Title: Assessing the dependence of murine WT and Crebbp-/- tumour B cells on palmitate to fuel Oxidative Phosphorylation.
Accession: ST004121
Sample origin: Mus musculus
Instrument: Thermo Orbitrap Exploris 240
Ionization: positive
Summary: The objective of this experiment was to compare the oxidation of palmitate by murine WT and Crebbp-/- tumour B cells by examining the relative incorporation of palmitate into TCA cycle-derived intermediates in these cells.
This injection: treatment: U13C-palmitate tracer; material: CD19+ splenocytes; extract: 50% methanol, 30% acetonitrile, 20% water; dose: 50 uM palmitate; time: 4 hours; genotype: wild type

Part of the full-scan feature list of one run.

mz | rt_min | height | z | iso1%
193.134 | 2.59 | 3.8e5 | - | -
438.298 | 2.59 | 3.2e5 | - | -
480.345 | 2.59 | 2.8e5 | - | -
538.387 | 2.59 | 2.7e5 | - | -
110.060 | 2.59 | 2.5e5 | - | -
240.171 | 2.59 | 2.1e5 | - | -
466.330 | 2.59 | 2.1e5 | - | -
162.128 | 2.59 | 2.0e5 | - | -
398.327 | 2.59 | 1.8e5 | - | -
272.113 | 2.59 | 1.6e5 | - | -
170.096 | 2.59 | 1.5e5 | - | -
371.327 | 2.59 | 1.4e5 | - | -
213.149 | 2.59 | 1.3e5 | - | -
685.204 | 2.59 | 1.3e5 | - | -
111.055 | 2.59 | 1.3e5 | - | -
232.112 | 2.59 | 1.3e5 | - | -
82.053 | 2.59 | 1.2e5 | - | -
602.349 | 2.59 | 1.0e5 | - | -
758.222 | 2.59 | 9.7e4 | 1 | 60
152.107 | 2.59 | 9.6e4 | - | -
102.091 | 2.59 | 9.1e4 | - | -
314.269 | 2.59 | 8.3e4 | - | -
335.149 | 2.59 | 7.2e4 | - | -
117.102 | 2.59 | 7.2e4 | - | -
116.107 | 2.59 | 5.2e4 | - | -
211.144 | 2.59 | 5.2e4 | - | -
361.212 | 2.59 | 4.6e4 | - | -
318.359 | 2.61 | 9.8e5 | - | -
202.180 | 2.61 | 9.6e5 | - | -
240.142 | 2.61 | 9.3e5 | 1 | 14
313.176 | 2.61 | 9.0e5 | 1 | 25
518.322 | 2.61 | 8.8e5 | 1 | 23
707.428 | 2.61 | 8.7e5 | 1 | 38
343.296 | 2.61 | 8.6e5 | - | -
454.293 | 2.61 | 6.3e5 | - | -
257.150 | 2.61 | 6.1e5 | - | -
344.280 | 2.61 | 5.5e5 | - | -
453.344 | 2.61 | 5.3e5 | - | -
260.128 | 2.61 | 5.2e5 | - | -
416.337 | 2.61 | 5.2e5 | - | -
232.118 | 2.61 | 5.1e5 | - | -
214.253 | 2.61 | 4.5e5 | - | -
512.394 | 2.61 | 4.3e5 | 1 | 18
237.123 | 2.61 | 4.2e5 | - | -
244.133 | 2.61 | 4.1e5 | - | -
183.102 | 2.61 | 4.1e5 | - | -
306.181 | 2.61 | 4.1e5 | - | -
201.112 | 2.61 | 3.8e5 | - | -
566.428 | 2.61 | 3.7e5 | - | -
316.285 | 2.61 | 3.5e5 | - | -
212.165 | 2.61 | 3.1e5 | - | -
180.102 | 2.61 | 2.9e5 | - | -
508.376 | 2.61 | 2.8e5 | - | -
225.123 | 2.61 | 2.8e5 | - | -
202.107 | 2.61 | 2.7e5 | - | -
83.060 | 2.61 | 2.6e5 | - | -
297.160 | 2.61 | 2.6e5 | - | -
198.112 | 2.61 | 2.5e5 | - | -
251.139 | 2.61 | 2.4e5 | - | -
392.192 | 2.61 | 2.3e5 | - | -
217.155 | 2.61 | 2.2e5 | - | -
244.118 | 2.61 | 2.2e5 | - | -
226.107 | 2.61 | 2.2e5 | - | -
126.091 | 2.61 | 2.1e5 | - | -
399.213 | 2.61 | 2.1e5 | - | -
224.128 | 2.61 | 2.0e5 | - | -
217.107 | 2.61 | 1.9e5 | - | -
215.092 | 2.61 | 1.9e5 | - | -
230.175 | 2.61 | 1.9e5 | - | -
210.113 | 2.61 | 1.8e5 | - | -
288.144 | 2.61 | 1.7e5 | - | -
295.165 | 2.61 | 1.7e5 | - | -
340.260 | 2.61 | 1.7e5 | - | -
286.201 | 2.61 | 1.7e5 | - | -
216.159 | 2.61 | 1.7e5 | - | -
574.318 | 2.61 | 1.6e5 | - | -
240.123 | 2.61 | 1.5e5 | - | -
284.295 | 2.61 | 1.5e5 | - | -
258.170 | 2.61 | 1.5e5 | - | -
216.123 | 2.61 | 1.5e5 | - | -
227.139 | 2.61 | 1.5e5 | - | -
246.134 | 2.61 | 1.4e5 | - | -
196.097 | 2.61 | 1.4e5 | - | -
112.076 | 2.61 | 1.4e5 | - | -
197.117 | 2.61 | 1.4e5 | - | -
331.186 | 2.61 | 1.4e5 | - | -
184.097 | 2.61 | 1.3e5 | - | -
183.113 | 2.61 | 1.2e5 | - | -
273.145 | 2.61 | 1.2e5 | - | -
213.112 | 2.61 | 1.2e5 | - | -
124.076 | 2.61 | 1.2e5 | - | -
166.086 | 2.61 | 1.2e5 | - | -
223.144 | 2.61 | 1.2e5 | - | -
268.154 | 2.61 | 1.2e5 | - | -
182.118 | 2.61 | 1.2e5 | - | -
353.207 | 2.61 | 1.2e5 | - | -
283.165 | 2.61 | 1.2e5 | - | -
294.134 | 2.61 | 1.1e5 | - | -
168.102 | 2.61 | 1.0e5 | - | -
330.264 | 2.61 | 1.0e5 | - | -
200.128 | 2.61 | 9.9e4 | - | -
308.197 | 2.61 | 9.7e4 | - | -
226.993 | 2.61 | 9.0e4 | - | -
320.171 | 2.61 | 8.5e4 | - | -
289.139 | 2.61 | 7.9e4 | - | -
195.138 | 2.61 | 7.7e4 | - | -
207.113 | 2.61 | 7.7e4 | - | -
174.112 | 2.61 | 7.2e4 | - | -
254.139 | 2.61 | 7.2e4 | - | -
125.071 | 2.61 | 7.2e4 | - | -
236.128 | 2.61 | 7.0e4 | - | -
230.139 | 2.61 | 6.9e4 | - | -
227.103 | 2.61 | 6.2e4 | - | -
188.092 | 2.63 | 9.1e5 | - | -
186.100 | 2.63 | 8.8e5 | - | -
304.212 | 2.63 | 6.2e5 | - | -
261.121 | 2.63 | 4.1e5 | - | -
86.060 | 2.63 | 3.8e5 | - | -
170.118 | 2.63 | 3.7e5 | - | -
266.206 | 2.63 | 3.5e5 | - | -
312.239 | 2.63 | 3.4e5 | - | -
139.050 | 2.63 | 3.4e5 | - | -
113.071 | 2.63 | 3.3e5 | - | -
340.358 | 2.63 | 2.8e5 | - | -
222.113 | 2.63 | 2.2e5 | - | -
342.202 | 2.63 | 1.8e5 | - | -
188.128 | 2.63 | 1.8e5 | - | -
172.097 | 2.63 | 1.8e5 | - | -
272.186 | 2.63 | 1.4e5 | - | -
300.144 | 2.63 | 1.1e5 | - | -
142.086 | 2.63 | 1.0e5 | - | -
154.086 | 2.63 | 1.0e5 | - | -
299.160 | 2.63 | 7.9e4 | - | -
199.097 | 2.63 | 7.8e4 | - | -
167.118 | 2.63 | 7.3e4 | - | -
274.165 | 2.63 | 4.8e4 | - | -
315.301 | 2.64 | 3.0e5 | - | -
212.088 | 2.64 | 1.9e5 | - | -
505.222 | 2.64 | 1.2e5 | - | -
195.123 | 2.64 | 8.9e4 | - | -
290.123 | 2.66 | 2.3e5 | - | -
229.061 | 2.66 | 9.5e4 | - | -
440.149 | 2.66 | 6.5e4 | - | -
138.066 | 2.66 | 5.1e4 | - | -
246.170 | 2.67 | 8.5e5 | 1 | 14
261.160 | 2.67 | 9.6e4 | - | -
198.124 | 2.67 | 7.6e4 | - | -
170.081 | 2.69 | 3.1e5 | - | -
168.069 | 2.69 | 2.9e5 | - | -
280.121 | 2.69 | 2.4e5 | - | -
168.113 | 2.69 | 6.0e4 | - | -
98.071 | 2.70 | 5.1e5 | - | -
101.071 | 2.70 | 2.7e5 | - | -
212.089 | 2.70 | 2.4e5 | - | -
126.103 | 2.70 | 1.1e5 | - | -
150.112 | 2.70 | 8.1e4 | - | -
212.082 | 2.70 | 5.6e4 | - | -
570.458 | 2.70 | 4.7e4 | - | -
146.980 | 2.70 | 4.6e4 | - | -
420.332 | 2.72 | 5.2e4 | - | -
212.088 | 2.73 | 2.5e5 | - | -
118.123 | 2.73 | 4.6e4 | - | -
478.171 | 2.75 | 4.1e4 | - | -
90.055 | 2.75 | 4.1e4 | - | -
323.175 | 2.75 | 4.1e4 | - | -
250.051 | 2.76 | 3.8e5 | - | -
166.975 | 2.76 | 5.9e4 | - | -
183.138 | 2.76 | 4.9e4 | - | -
253.216 | 2.76 | 4.4e4 | - | -
425.179 | 2.78 | 1.6e5 | - | -
339.621 | 2.80 | 2.9e5 | - | -
446.169 | 2.80 | 1.4e5 | - | -
550.709 | 2.80 | 1.1e5 | - | -
128.071 | 2.80 | 5.1e4 | - | -
95.061 | 2.81 | 9.3e5 | - | -
290.196 | 2.81 | 4.5e4 | - | -
152.047 | 2.84 | 6.7e4 | - | -
445.667 | 2.84 | 6.5e4 | - | -
405.190 | 2.84 | 4.7e4 | - | -
340.123 | 2.86 | 6.3e4 | - | -
445.165 | 2.87 | 9.4e5 | - | -
194.118 | 2.87 | 9.3e5 | - | -
194.085 | 2.87 | 8.6e5 | - | -
656.253 | 2.87 | 2.0e5 | 1 | 32
212.033 | 2.87 | 7.5e4 | - | -
212.137 | 2.87 | 5.0e4 | - | -
634.271 | 2.87 | 4.4e4 | - | -
85.076 | 2.89 | 8.9e5 | - | -
98.071 | 2.89 | 5.9e5 | - | -
103.087 | 2.89 | 5.8e5 | - | -
124.087 | 2.89 | 2.2e5 | - | -
101.071 | 2.89 | 1.6e5 | - | -
467.147 | 2.89 | 5.2e4 | - | -
239.164 | 2.89 | 4.8e4 | - | -
401.195 | 2.89 | 4.8e4 | - | -
182.072 | 2.90 | 9.3e4 | - | -
447.161 | 2.90 | 7.5e4 | - | -
299.258 | 2.90 | 4.5e4 | - | -
236.168 | 2.92 | 1.6e5 | - | -
213.101 | 2.92 | 8.8e4 | - | -
